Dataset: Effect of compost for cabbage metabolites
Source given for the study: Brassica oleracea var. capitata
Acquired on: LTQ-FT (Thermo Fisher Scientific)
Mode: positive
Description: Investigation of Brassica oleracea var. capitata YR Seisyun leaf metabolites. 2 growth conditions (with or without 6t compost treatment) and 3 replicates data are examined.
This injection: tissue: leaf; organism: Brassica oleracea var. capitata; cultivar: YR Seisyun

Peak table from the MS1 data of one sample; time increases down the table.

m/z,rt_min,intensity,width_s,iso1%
699.460,51.12,9.7e3,17,-
540.593,51.12,9.7e3,22,-
768.581,51.12,9.4e3,17,-
382.029,51.15,3.7e4,29,-
1140.621,51.15,8.8e3,13,-
644.591,51.18,1.6e4,93,-
541.281,51.18,1.3e4,24,-
968.594,51.20,2.5e4,20,-
828.657,51.20,2.4e4,51,-
336.326,51.23,4.1e4,9,-
768.547,51.23,1.7e4,26,-
852.248,51.23,9.5e3,14,-
733.551,51.23,8.4e3,14,-
382.039,51.23,7.8e3,14,-
266.232,51.26,1.4e4,41,-
1101.611,51.26,1.3e4,44,-
269.814,51.26,1.3e4,32,-
223.529,51.26,1.2e4,50,-
304.646,51.26,1.1e4,23,-
810.340,51.26,7.8e3,23,-
469.354,51.29,2.5e4,257,-
1287.173,51.29,1.8e4,23,-
612.290,51.29,1.3e4,17,-
359.750,51.29,1.2e4,24,-
223.532,51.29,1.1e4,24,-
610.306,51.29,9.7e3,28,-
336.326,51.32,4.1e4,7,-
188.019,51.32,3.9e4,25,-
658.510,51.32,2.2e4,42,-
377.047,51.32,1.5e4,22,-
969.598,51.32,1.5e4,11,-
1016.499,51.32,1.2e4,23,-
1118.765,51.32,1.1e4,14,-
376.051,51.32,1.0e4,108,-
308.000,51.35,4.5e4,11,-
366.276,51.35,1.4e4,27,-
1141.580,51.35,8.7e3,27,-
796.522,51.39,1.9e4,18,61
1121.733,51.39,1.5e4,51,-
727.335,51.39,1.0e4,32,-
